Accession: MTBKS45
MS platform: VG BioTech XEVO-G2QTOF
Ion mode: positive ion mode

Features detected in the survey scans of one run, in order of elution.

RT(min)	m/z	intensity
9.81	131.534	3.0e2
9.81	186.980	5.1e2
9.82	182.962	4.2e2
9.82	110.521	3.6e2
9.82	171.151	2.8e2
9.83	195.993	2.8e2
9.83	223.992	2.9e2
9.83	184.992	4.1e2
9.83	130.967	3.5e2
9.83	182.984	3.4e2
9.84	112.518	4.3e2
9.84	182.987	4.4e2
9.84	204.141	2.8e2
9.85	141.984	3.0e2
9.85	186.979	4.6e2
9.85	143.958	2.8e2
9.86	109.022	2.9e2
9.86	186.955	5.6e2
9.86	223.987	5.2e2
9.86	182.962	3.8e2
9.87	186.981	4.5e2
9.87	223.990	4.7e2
9.88	154.992	2.8e2
9.88	186.986	3.4e2
9.89	110.521	2.9e2
9.89	112.521	3.5e2
9.90	141.960	4.6e2
9.91	186.957	5.3e2
9.91	158.004	2.9e2
9.92	113.015	4.7e2
9.92	186.953	3.6e2
9.92	140.993	2.8e2
9.93	113.017	5.6e2
9.93	141.983	3.1e2
9.93	195.994	2.9e2
9.93	143.960	3.3e2
9.95	182.986	4.3e2
9.95	175.122	2.9e2
9.96	186.955	5.0e2
9.96	223.993	3.6e2
9.97	195.996	3.5e2
9.98	279.096	2.8e2
9.99	149.987	3.4e2
9.99	111.524	4.9e2
9.99	112.515	4.0e2
10.00	143.960	3.2e2
10.00	156.990	2.9e2
10.00	154.965	3.1e2
10.01	182.984	3.2e2
10.01	112.519	6.4e2
10.01	139.987	6.0e2
10.03	182.988	5.3e2
10.04	141.983	3.0e2
10.04	186.956	4.3e2
10.05	112.523	2.8e2
10.05	130.050	2.8e2
10.06	182.985	4.3e2
10.06	195.991	3.0e2
10.06	186.957	5.0e2
10.07	182.988	3.7e2
10.07	182.985	4.0e2
10.07	154.967	2.7e2
10.08	131.534	2.8e2
10.08	186.960	4.0e2
10.09	171.149	2.8e2
10.09	143.961	3.2e2
10.09	186.981	5.6e2
10.10	140.994	3.6e2
10.11	149.990	2.8e2
10.11	110.521	3.5e2
10.11	158.006	2.9e2
10.11	182.967	3.6e2
10.11	335.281	3.3e2
10.12	154.990	3.3e2
10.12	182.984	4.5e2
10.12	291.251	3.2e2
10.12	154.966	3.0e2
10.12	366.324	2.9e2
10.12	156.992	3.0e2
10.13	335.277	3.5e2
10.13	126.973	3.0e2
10.13	182.962	5.3e2
10.13	140.995	3.4e2
10.15	154.990	3.0e2
10.16	154.967	3.2e2
10.17	182.986	5.3e2
10.18	140.992	2.8e2
10.18	143.959	3.1e2
10.18	149.988	3.0e2
10.19	131.533	4.1e2
10.19	171.151	3.1e2
10.21	141.961	2.8e2
10.21	154.967	3.6e2
10.23	186.956	5.6e2
10.23	140.996	3.7e2
10.23	140.994	4.6e2
10.24	111.526	4.1e2
10.24	265.198	3.8e2
10.24	101.060	3.3e2
10.24	182.986	5.0e2
10.24	110.521	3.2e2
10.24	149.989	2.7e2
10.24	171.151	3.0e2
10.25	186.982	5.4e2
10.25	110.519	3.3e2
10.25	657.217	3.1e2
10.25	265.202	3.2e2
10.26	100.510	3.3e2
10.27	113.019	4.4e2
10.28	141.959	4.2e2
10.28	140.998	3.9e2
10.29	154.990	3.4e2
10.29	154.966	2.8e2
10.29	186.986	3.5e2
10.29	171.150	2.9e2
10.29	110.521	3.1e2
10.29	195.991	3.9e2
10.30	140.994	3.7e2
10.30	156.991	3.7e2
10.31	110.521	3.8e2
10.31	131.533	3.7e2
10.31	100.511	3.5e2
10.31	140.997	3.7e2
10.32	112.519	6.8e2
10.32	205.199	3.0e2
10.32	186.958	3.3e2
10.33	182.964	6.6e2
10.33	186.982	6.5e2
10.34	154.967	3.1e2
10.35	149.019	3.4e2
10.35	158.964	5.1e2
10.35	141.984	4.2e2
10.35	110.519	2.8e2
10.36	143.959	3.0e2
10.36	276.052	3.1e2
10.36	178.990	2.7e2
10.37	141.959	5.1e2
10.38	186.954	2.9e2
10.38	276.056	2.9e2
10.38	171.149	3.2e2
10.39	182.985	5.1e2
10.39	317.119	3.8e2
10.39	154.966	4.5e2
10.39	182.989	3.5e2
10.39	186.990	3.4e2
10.40	154.969	3.2e2
10.40	131.532	3.5e2
10.40	186.956	3.2e2
10.40	113.017	6.8e2
10.40	140.994	4.3e2
10.40	140.998	4.6e2
10.40	154.991	3.4e2
10.41	126.972	3.2e2
10.41	143.961	3.1e2
10.41	149.987	2.8e2
10.42	276.054	5.0e2
10.42	154.966	3.9e2
10.42	301.141	4.8e2
10.42	154.992	3.4e2
10.43	178.994	2.9e2
10.43	137.964	2.9e2
10.44	171.150	3.6e2
10.44	110.521	3.2e2
10.45	186.956	3.4e2
10.45	109.022	3.0e2
10.46	131.534	3.8e2
10.46	178.991	3.3e2
10.48	186.990	4.0e2
10.48	158.004	2.9e2
10.48	100.510	3.4e2
10.48	186.959	2.8e2
10.49	149.986	2.8e2
10.49	149.991	3.9e2
10.49	182.987	4.1e2
10.49	110.521	3.6e2
10.50	143.960	3.2e2
10.50	140.996	4.5e2
10.50	143.957	3.8e2
10.50	178.994	3.1e2
10.50	113.021	2.9e2
10.51	126.972	4.4e2
10.51	186.955	3.6e2
10.51	154.967	5.5e2
10.52	141.957	3.3e2
10.52	284.913	3.5e2
10.52	201.978	3.3e2
10.52	178.990	4.6e2
10.52	149.989	4.0e2
10.52	158.964	3.6e2
10.53	141.961	3.2e2
10.53	182.984	4.1e2
10.53	131.534	4.0e2
10.53	158.002	2.8e2
10.53	156.991	3.2e2
10.54	149.023	4.6e2
10.54	141.984	3.6e2
10.54	110.520	2.9e2
10.55	110.523	2.8e2
10.55	143.959	3.5e2
10.55	182.989	3.8e2
10.55	154.969	4.5e2
10.55	137.964	2.9e2
10.56	224.988	3.5e2
10.56	186.982	6.7e2
10.56	178.990	3.2e2
10.57	149.027	3.8e2
10.58	149.989	3.8e2
10.58	126.973	3.1e2
10.58	186.957	3.8e2
10.58	114.019	2.9e2
10.59	100.510	2.9e2
10.59	186.989	3.6e2
10.59	158.003	2.7e2
10.59	156.990	3.0e2
10.60	158.962	3.8e2
10.60	154.968	5.9e2
10.60	178.989	3.6e2
10.61	178.994	3.9e2
10.61	100.509	2.7e2
10.62	112.519	6.8e2
10.62	182.986	5.1e2
10.62	141.983	4.4e2
10.63	171.147	3.2e2
10.64	149.024	3.8e2
10.64	142.990	3.5e2
10.64	186.957	2.9e2
10.64	140.996	6.1e2
10.64	137.965	3.1e2
10.64	149.988	3.8e2
10.65	110.521	3.8e2
10.65	100.511	2.9e2
10.65	143.958	3.9e2
10.65	131.534	3.6e2
10.65	224.992	2.8e2
10.65	113.020	6.3e2
10.65	158.964	2.7e2
10.66	108.024	2.8e2
10.66	144.985	2.7e2
10.66	284.916	3.0e2
10.67	131.537	2.9e2
10.67	224.992	3.8e2
10.67	143.960	3.8e2
10.68	178.990	3.6e2
10.68	186.958	3.3e2
10.68	182.987	4.9e2
10.68	154.992	2.9e2
10.68	186.980	5.3e2
10.68	201.981	3.7e2
10.68	183.964	3.5e2
10.69	149.989	3.2e2
10.70	186.982	6.5e2
10.70	178.993	3.0e2
10.70	141.959	3.5e2
10.70	149.024	3.8e2
10.70	141.961	2.8e2
10.71	224.991	5.0e2
10.71	109.522	2.8e2
10.72	182.983	4.0e2
10.72	112.517	5.0e2
10.72	158.964	3.6e2
10.72	100.508	2.8e2
10.73	186.984	4.4e2
10.74	131.533	3.2e2
10.74	110.521	4.2e2
10.74	149.989	3.3e2
10.74	178.990	3.0e2
10.75	182.964	6.8e2
10.75	158.961	4.0e2
10.75	182.986	4.3e2
10.76	111.523	6.1e2
10.76	154.968	2.9e2
10.76	112.521	3.9e2
10.76	132.533	2.9e2
10.77	195.994	5.0e2
10.77	182.984	3.2e2
10.77	186.955	2.7e2
10.77	141.959	3.1e2
10.78	154.969	2.9e2
10.80	139.990	4.0e2
10.80	109.522	2.7e2
10.80	112.519	4.0e2
10.80	186.958	3.7e2
10.80	158.959	3.0e2
10.80	186.985	2.9e2
10.80	139.988	6.0e2
10.81	184.993	3.2e2
10.81	113.016	3.1e2
10.81	111.524	5.2e2
10.82	186.980	4.2e2
10.82	141.985	3.0e2
10.83	149.024	6.7e2
10.83	111.521	5.5e2
10.83	223.987	4.4e2
10.83	131.534	3.2e2
10.84	141.982	2.7e2
10.85	112.517	3.0e2
10.86	353.269	5.3e2
10.86	182.985	3.9e2
10.86	368.426	3.7e2
10.87	550.432	5.4e2
10.88	692.607	3.0e2
10.88	111.524	4.2e2
10.88	186.983	3.0e2
10.88	502.373	3.0e2
10.88	622.462	2.9e2
10.89	282.283	3.5e2
10.89	111.521	5.1e2
10.89	354.286	3.3e2
10.89	171.138	3.6e2
10.89	284.907	3.3e2
10.90	196.065	3.3e2
10.90	199.184	3.1e2
10.90	182.963	4.8e2
10.90	174.131	4.7e2
10.90	391.289	4.5e2
10.90	571.596	3.0e2
10.91	361.226	3.6e2
10.91	223.989	5.9e2
10.91	338.338	4.7e2
10.91	184.986	4.6e2
10.91	273.097	3.2e2
10.91	441.185	3.1e2
10.91	217.037	3.1e2
10.91	354.288	3.8e2
10.91	249.206	3.6e2
10.91	146.978	3.1e2
10.91	600.640	2.9e2
10.91	339.349	3.1e2
10.92	219.176	3.2e2
10.92	546.393	3.1e2
10.92	279.158	6.0e2
10.92	391.282	6.2e2
10.92	228.198	3.4e2
10.93	251.186	3.5e2
10.93	438.380	2.8e2
10.93	570.451	4.5e2
10.93	546.403	2.8e2
10.93	282.282	5.7e2
10.93	502.371	3.3e2
10.94	606.247	5.6e2
10.94	219.175	4.1e2
10.94	187.131	3.7e2
10.94	546.411	2.8e2
10.94	235.171	3.2e2
10.94	223.168	3.0e2
10.94	615.493	2.9e2
10.94	136.022	4.8e2
10.94	655.276	4.4e2
10.94	398.325	2.8e2
10.94	658.516	5.1e2
10.94	465.378	2.9e2
10.94	205.085	2.9e2
10.95	209.191	2.9e2
10.95	174.134	3.7e2
10.95	139.987	2.8e2
10.95	608.250	5.4e2
10.95	598.615	3.7e2
10.95	688.516	3.2e2
10.95	746.560	4.5e2
10.95	150.029	3.8e2
10.95	207.161	3.8e2
10.95	133.079	3.7e2
10.95	227.201	2.9e2
10.95	702.536	5.9e2
10.95	403.230	3.6e2
10.96	546.397	2.8e2
10.96	391.281	5.9e2
10.96	174.125	5.1e2
10.96	228.233	6.7e2
10.96	249.209	5.5e2
10.97	614.476	6.8e2
10.97	527.445	3.6e2
10.97	103.955	3.0e2
10.97	650.377	3.5e2
10.97	207.159	4.5e2
10.97	644.494	3.6e2
10.97	502.378	3.5e2
10.97	198.188	3.1e2
10.97	333.301	4.6e2
10.98	600.471	5.4e2
10.98	184.170	4.6e2
10.98	205.083	3.4e2
10.98	557.447	3.0e2
10.98	282.278	6.0e2
10.98	172.132	4.4e2
10.98	195.138	4.3e2
10.98	606.349	4.2e2
10.98	205.089	3.4e2
10.98	546.394	3.2e2
10.98	199.172	2.9e2
10.98	114.093	2.9e2
10.98	556.451	4.7e2
10.98	123.116	2.9e2
10.98	790.583	2.9e2
10.98	109.101	3.2e2
10.99	621.271	3.1e2
10.99	435.284	3.2e2
10.99	103.075	3.0e2
10.99	249.205	6.0e2
10.99	502.379	3.8e2
